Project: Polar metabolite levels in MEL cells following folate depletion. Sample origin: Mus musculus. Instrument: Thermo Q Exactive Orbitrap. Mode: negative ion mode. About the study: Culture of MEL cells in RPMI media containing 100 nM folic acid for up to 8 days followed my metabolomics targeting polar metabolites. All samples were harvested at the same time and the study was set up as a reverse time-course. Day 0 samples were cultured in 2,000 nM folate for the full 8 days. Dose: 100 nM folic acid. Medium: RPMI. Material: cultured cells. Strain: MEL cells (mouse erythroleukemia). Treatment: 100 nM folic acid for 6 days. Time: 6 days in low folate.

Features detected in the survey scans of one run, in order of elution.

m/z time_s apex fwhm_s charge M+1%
180.933 1180 4.1e4 9 - -
309.874 1180 3.8e4 10 - -
404.842 1180 3.5e4 10 - -
112.963 1180 3.4e4 12 - -
344.864 1180 3.2e4 13 - -
135.971 1180 2.3e4 13 - -
304.870 1181 3.3e5 15 - -
504.758 1181 2.0e5 9 - -
216.932 1181 1.7e5 19 - -
180.953 1181 1.2e5 19 - -
244.932 1181 1.1e5 17 - -
166.055 1181 1.0e5 33 - -
548.748 1181 9.4e4 7 - -
456.778 1181 8.0e4 15 - -
708.645 1181 7.9e4 7 - -
626.698 1181 7.6e4 9 - -
306.869 1181 4.8e4 9 - -
388.854 1181 3.9e4 12 - -
466.763 1183 1.7e5 10 - -
116.955 1183 1.6e5 10 - -
116.965 1183 1.6e5 31 - -
586.704 1183 1.5e5 10 - -
298.877 1183 1.0e5 20 - -
140.946 1183 9.7e4 22 - -
426.810 1183 6.9e4 13 - -
588.703 1183 5.9e4 7 - -
364.850 1183 5.7e4 10 - -
724.619 1183 5.4e4 6 - -
522.730 1183 5.3e4 13 - -
686.663 1183 4.8e4 7 - -
406.825 1183 3.4e4 12 - -
520.732 1184 1.6e5 10 - -
566.721 1184 6.0e4 12 - -
846.560 1184 4.7e4 7 - -
358.858 1184 4.5e4 26 - -
642.673 1184 4.0e4 10 - -
824.575 1184 3.2e4 6 - -
360.827 1184 3.0e4 7 - -
580.697 1186 2.0e5 16 - -
602.678 1186 1.6e5 10 - -
282.888 1186 1.6e5 22 - -
564.723 1186 1.4e5 10 - -
404.828 1186 1.3e5 12 - -
382.845 1186 8.7e4 22 - -
158.951 1186 8.6e4 16 - -
155.919 1186 8.5e4 7 - -
224.884 1186 7.0e4 22 - -
702.637 1186 6.8e4 10 - -
604.676 1186 6.7e4 10 - -
740.592 1186 5.6e4 13 - -
116.953 1186 5.5e4 19 - -
324.857 1186 5.0e4 17 - -
198.963 1186 4.7e4 16 - -
658.645 1186 4.2e4 7 - -
420.816 1186 3.9e4 7 - -
726.617 1186 3.5e4 6 - -
235.171 1186 3.1e4 17 - -
542.739 1186 2.7e4 10 - -
104.036 1186 2.7e4 15 - -
482.737 1187 2.2e5 15 - -
442.784 1187 2.0e5 13 - -
135.030 1187 1.9e5 90 - -
618.654 1187 1.6e5 16 - -
115.004 1187 1.3e5 6 - -
139.945 1187 1.2e5 17 - -
98.949 1187 1.0e5 9 - -
582.695 1187 8.2e4 19 - -
444.782 1187 6.3e4 10 - -
278.879 1187 5.5e4 25 - -
184.936 1187 5.2e4 23 - -
674.621 1187 4.9e4 17 - -
862.534 1187 4.5e4 12 - -
504.784 1187 4.5e4 12 - -
376.812 1187 4.3e4 23 - -
840.550 1187 3.9e4 12 - -
360.838 1187 3.8e4 12 - -
284.886 1187 3.2e4 12 - -
536.705 1189 1.8e5 14 - -
422.799 1189 1.5e5 22 - -
620.652 1189 9.3e4 12 - -
538.703 1189 9.0e4 16 - -
362.796 1189 8.8e4 14 - -
116.929 1189 8.4e4 9 - -
150.947 1189 8.0e4 32 - -
117.001 1189 7.6e4 10 - -
280.851 1189 7.5e4 19 - -
720.609 1189 5.8e4 17 - -
163.951 1189 5.4e4 23 - -
374.832 1189 5.1e4 23 - -
680.656 1189 5.0e4 17 - -
600.666 1189 4.4e4 19 - -
173.010 1189 4.1e4 28 - -
119.035 1189 3.4e4 17 - -
112.999 1189 3.3e4 16 - -
222.912 1189 2.5e4 12 - -
458.758 1190 4.2e5 23 1 7
498.711 1190 3.9e5 17 - -
634.627 1190 2.5e5 20 - -
558.715 1190 1.2e5 16 - -
318.865 1190 1.1e5 16 - -
285.855 1190 9.1e4 19 - -
236.919 1190 8.9e4 16 - -
238.898 1190 8.9e4 16 - -
718.611 1190 8.5e4 17 - -
736.583 1190 8.1e4 14 - -
220.877 1190 8.1e4 25 - -
878.506 1190 7.2e4 10 - -
756.568 1190 7.0e4 19 - -
72.968 1190 5.2e4 25 - -
203.909 1190 5.2e4 16 - -
742.591 1190 4.9e4 10 - -
758.567 1190 4.7e4 14 - -
357.796 1190 4.7e4 23 - -
660.670 1190 4.3e4 17 - -
236.741 1190 4.1e4 17 - -
90.936 1190 3.5e4 10 - -
174.916 1190 3.2e4 40 - -
160.882 1190 2.9e4 34 - -
235.122 1190 2.3e4 12 - -
596.670 1192 3.5e5 17 - -
598.669 1192 1.8e5 17 - -
147.030 1192 1.3e5 90 - -
500.709 1192 7.7e4 20 - -
160.956 1192 7.2e4 16 - -
194.908 1192 6.9e4 25 - -
380.824 1192 6.3e4 28 - -
522.756 1192 5.0e4 23 - -
234.904 1192 5.0e4 32 - -
436.791 1192 4.5e4 20 - -
341.822 1192 4.2e4 13 - -
221.155 1192 3.9e4 23 - -
835.541 1192 3.1e4 10 - -
140.940 1193 3.8e5 12 - -
98.949 1193 1.4e5 7 - -
696.630 1193 1.3e5 14 - -
520.757 1193 1.2e5 20 - -
734.585 1193 1.2e5 19 - -
115.976 1193 1.0e5 25 - -
256.871 1193 8.7e4 23 - -
299.866 1193 6.7e4 19 - -
874.497 1193 6.6e4 22 - -
236.846 1193 5.6e4 17 - -
690.595 1193 5.4e4 13 - -
303.827 1193 5.3e4 20 - -
818.568 1193 5.2e4 12 - -
560.713 1193 4.4e4 20 - -
912.453 1193 4.4e4 19 - -
896.478 1193 4.1e4 17 - -
201.907 1193 4.1e4 26 - -
812.562 1193 3.9e4 20 - -
676.620 1193 3.8e4 17 - -
858.524 1193 3.7e4 12 - -
114.981 1195 2.1e5 35 - -
552.679 1195 1.7e5 19 - -
252.893 1195 6.7e4 22 - -
910.454 1195 5.9e4 23 - -
894.481 1195 5.7e4 13 - -
194.937 1195 5.6e4 17 - -
339.820 1195 5.1e4 25 - -
620.716 1195 4.8e4 17 - -
119.002 1195 3.4e4 17 - -
154.864 1195 2.8e4 26 - -
254.872 1196 4.2e5 25 - -
536.731 1196 3.8e5 20 1 9
301.829 1196 1.9e5 19 - -
296.825 1196 1.7e5 23 - -
242.896 1196 1.7e5 25 - -
568.654 1196 1.6e5 14 - -
636.626 1196 1.4e5 19 - -
334.839 1196 1.3e5 22 - -
440.771 1196 1.1e5 20 - -
750.561 1196 1.1e5 16 - -
498.775 1196 1.0e5 17 - -
676.646 1196 9.9e4 20 - -
392.786 1196 9.6e4 17 - -
516.683 1196 9.3e4 19 - -
418.764 1196 8.5e4 16 - -
434.796 1196 8.2e4 14 - -
872.499 1196 7.7e4 13 - -
570.652 1196 7.5e4 19 - -
698.628 1196 6.8e4 14 - -
97.984 1196 6.7e4 32 - -
270.849 1196 6.7e4 28 - -
850.517 1196 5.7e4 20 - -
202.902 1196 5.5e4 26 - -
692.594 1196 5.2e4 13 - -
219.883 1196 5.1e4 16 - -
100.965 1196 5.0e4 34 - -
370.807 1196 4.8e4 26 - -
376.800 1196 4.6e4 28 - -
120.962 1196 4.5e4 14 - -
134.926 1196 4.5e4 23 - -
159.966 1196 4.1e4 10 - -
796.587 1196 4.0e4 22 - -
361.802 1196 3.7e4 16 - -
278.860 1196 3.5e4 20 - -
272.838 1196 3.4e4 13 - -
635.630 1196 3.0e4 9 - -
111.028 1196 2.8e4 23 - -
302.859 1196 2.6e4 9 - -
